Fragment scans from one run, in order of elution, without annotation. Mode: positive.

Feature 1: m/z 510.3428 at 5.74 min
- top (above 60% of base peak): 311.285
- high (25-60%): 312.288
- mid (5-25%): 234.054 283.252
- low (below 5%): 136.052 200.041 244.068 256.248 510.348

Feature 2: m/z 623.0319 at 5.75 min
- top (above 60% of base peak): 540.004 623.031
- high (25-60%): 477.985 558.015
- mid (5-25%): 289.931 290.917 331.944 351.951 353.948 393.965 413.971 415.966 455.983 457.979 475.990 541.004
- low (below 5%): 125.969 269.925 287.937 291.927 309.941 311.937 329.950 333.941 373.957 391.967 395.959 478.985 559.020

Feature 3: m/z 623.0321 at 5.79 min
- top (above 60% of base peak): 540.004 623.031
- high (25-60%): 477.985 558.015
- mid (5-25%): 289.932 331.944 351.951 393.964 413.972 415.967 455.983 457.980 475.990 541.007
- low (below 5%): 269.924 287.935 290.916 329.949 353.948 373.957

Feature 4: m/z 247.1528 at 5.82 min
- top (above 60% of base peak): 124.063
- high (25-60%): 148.066
- mid (5-25%): 98.035 120.057 154.053 165.097
- low (below 5%): 107.035

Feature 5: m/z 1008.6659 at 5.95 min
- top (above 60% of base peak): 685.450 1008.666
- high (25-60%): 227.160 437.295 441.265 455.305 568.395 686.454
- mid (5-25%): 86.069 199.164 201.107 229.104 245.173 324.208 325.211 326.233 328.178 342.196 342.216 395.260 442.269 459.279 550.382 554.352 555.358 569.398 572.364 667.458 683.419 687.458 877.565 895.580 896.579 909.601 980.665 990.656

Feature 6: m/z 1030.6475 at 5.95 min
- top (above 60% of base peak): 1030.648
- low (below 5%): 707.453 708.452 786.469

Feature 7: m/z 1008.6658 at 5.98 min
- top (above 60% of base peak): 685.450 1008.662
- high (25-60%): 227.161 437.294 441.266 455.308 568.393 686.456
- mid (5-25%): 86.069 199.163 201.105 229.105 245.173 324.209 325.208 326.232 328.177 342.217 360.210 395.256 423.256 442.269 459.272 526.361 550.382 554.357 569.396 649.457 667.451 668.460 683.419 687.457 895.581 980.677 990.651 991.652

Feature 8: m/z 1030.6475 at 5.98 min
- top (above 60% of base peak): 1030.648
- low (below 5%): 98.959 173.003 182.989 225.003 707.434 786.465 1027.551

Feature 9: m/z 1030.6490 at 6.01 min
- top (above 60% of base peak): 1030.650
- mid (5-25%): 299.043
- low (below 5%): 182.992 281.027

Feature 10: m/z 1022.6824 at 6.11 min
- top (above 60% of base peak): 685.451 1022.680
- high (25-60%): 328.177 441.265 469.323 582.411 686.456
- mid (5-25%): 86.070 199.163 201.108 227.161 229.102 245.172 326.234 338.224 342.193 356.232 360.204 395.259 442.268 451.311 455.279 459.279 470.328 554.353 564.395 572.364 583.419 667.439 681.479 697.439 909.598 910.606 994.684 1004.674 1005.681

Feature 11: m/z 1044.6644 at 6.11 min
- top (above 60% of base peak): 1044.663
- low (below 5%): 98.960 127.018 154.990 173.001 182.985 281.030 299.042 317.054 407.063 707.439 708.441 1041.574 1042.583

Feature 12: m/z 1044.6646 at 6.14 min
- top (above 60% of base peak): 1044.664
- low (below 5%): 173.002 299.042 707.436 800.485 1041.580

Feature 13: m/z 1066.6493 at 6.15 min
- top (above 60% of base peak): 1066.645
- mid (5-25%): 1048.637
- low (below 5%): 523.464 724.464 753.550 1049.639

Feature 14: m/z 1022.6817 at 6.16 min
- top (above 60% of base peak): 685.451 1022.680
- high (25-60%): 227.160 328.177 338.225 441.267 451.313 469.324 582.411 686.454
- mid (5-25%): 86.070 201.106 229.103 245.172 326.234 342.194 356.235 360.205 442.268 452.318 455.279 459.275 470.324 526.358 554.354 564.400 572.364 583.413 667.438 681.483 687.457 697.439 909.593 910.597 994.684 1004.670

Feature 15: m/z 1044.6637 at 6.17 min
- top (above 60% of base peak): 1044.664
- low (below 5%): 173.003 299.041 707.428 800.474 931.574

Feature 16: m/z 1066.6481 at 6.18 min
- top (above 60% of base peak): 1066.645
- mid (5-25%): 1048.622
- low (below 5%): 729.420 1044.661 1049.609

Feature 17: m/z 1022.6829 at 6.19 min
- top (above 60% of base peak): 685.449 1022.678
- high (25-60%): 227.160 328.179 338.223 441.266 469.322 582.409 686.452
- mid (5-25%): 86.069 199.165 201.106 229.105 245.173 339.230 342.194 356.238 357.240 360.207 395.257 423.255 442.268 451.311 459.275 470.325 554.353 554.409 564.398 583.416 667.445 681.483 697.440 909.595 910.599 923.612 1004.668

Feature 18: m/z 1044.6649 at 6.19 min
- top (above 60% of base peak): 1044.665
- low (below 5%): 98.960 127.017 172.999 182.988 225.004 281.031 299.042 317.052 443.093 463.248 707.446 932.579 1041.588

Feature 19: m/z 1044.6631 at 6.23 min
- top (above 60% of base peak): 1044.665
- mid (5-25%): 173.002 182.987 299.041
- low (below 5%): 281.030 317.055 443.088 1041.567 1042.578

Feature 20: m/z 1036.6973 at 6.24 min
- top (above 60% of base peak): 685.449 1036.697
- high (25-60%): 227.160 352.241 441.266 465.329 483.340 596.426 686.453
- mid (5-25%): 86.069 199.163 229.103 245.172 326.235 328.177 342.194 360.205 370.252 395.261 442.268 455.281 459.276 526.357 554.352 572.369 578.416 597.431 667.440 677.484 687.461 695.499 711.453 923.611 1008.699 1018.683 1019.691

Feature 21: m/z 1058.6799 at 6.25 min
- top (above 60% of base peak): 1058.679
- low (below 5%): 814.494

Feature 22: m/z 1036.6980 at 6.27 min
- top (above 60% of base peak): 685.450 1036.698
- high (25-60%): 227.160 328.177 352.240 441.265 483.340 596.426 686.454
- mid (5-25%): 86.069 199.164 201.107 229.103 245.172 326.235 342.194 360.204 370.251 395.257 423.253 442.268 455.283 459.277 465.329 484.342 554.353 572.364 578.416 597.429 667.442 687.454 695.497 696.504 711.455 923.610 1018.686

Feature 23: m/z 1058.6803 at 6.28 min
- top (above 60% of base peak): 1058.679

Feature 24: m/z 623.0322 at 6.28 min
- top (above 60% of base peak): 540.003 623.031
- high (25-60%): 393.964 475.988 477.985 558.015
- mid (5-25%): 289.932 331.945 351.953 413.971 415.966 455.983 457.977 541.006
- low (below 5%): 125.968 287.937 290.915 291.928 329.948 333.939 353.947 373.957 395.961 478.983

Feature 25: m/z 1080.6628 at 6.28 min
- top (above 60% of base peak): 1080.660
- low (below 5%): 729.415 738.466 1058.671 1062.656 1063.662 1077.587

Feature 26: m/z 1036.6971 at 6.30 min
- top (above 60% of base peak): 685.450 1036.698
- high (25-60%): 227.160 352.240 441.265 465.328 483.338 596.426 686.453
- mid (5-25%): 86.069 199.164 201.107 229.104 245.171 326.235 328.176 342.194 360.205 370.251 395.258 442.268 459.277 466.332 484.341 554.351 572.367 578.414 597.434 667.439 687.457 695.497 711.458 810.527 923.611 1008.704 1018.688

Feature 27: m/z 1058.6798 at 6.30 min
- top (above 60% of base peak): 1058.681
- low (below 5%): 707.433 814.497

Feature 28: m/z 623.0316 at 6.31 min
- top (above 60% of base peak): 540.004 623.032
- high (25-60%): 477.985 558.016
- mid (5-25%): 289.933 331.944 351.952 373.956 393.963 413.971 415.967 455.983 457.979 475.989 541.006
- low (below 5%): 125.969 269.924 287.936 290.916 311.939 329.949 352.936 353.947 478.983

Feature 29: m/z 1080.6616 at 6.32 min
- top (above 60% of base peak): 1080.662
- mid (5-25%): 1062.678 1063.664
- low (below 5%): 738.500 1076.659

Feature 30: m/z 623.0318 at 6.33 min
- top (above 60% of base peak): 540.004 623.032
- high (25-60%): 477.985 558.015
- mid (5-25%): 289.932 290.916 331.945 351.951 393.964 413.971 415.967 455.983 457.979 475.989 541.008
- low (below 5%): 125.968 269.923 274.920 287.935 311.938 329.949 333.939 349.955 353.949 373.955 395.960 478.984

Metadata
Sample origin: Staphylococcus sp.
Acquired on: impact HD
Medium: TSB
Extract: SPE HLB, 100% MeOH elution
Setting: human skin isolate
Material: culture extract of skin isolate
Title: Human Skin Microbiome Isolates
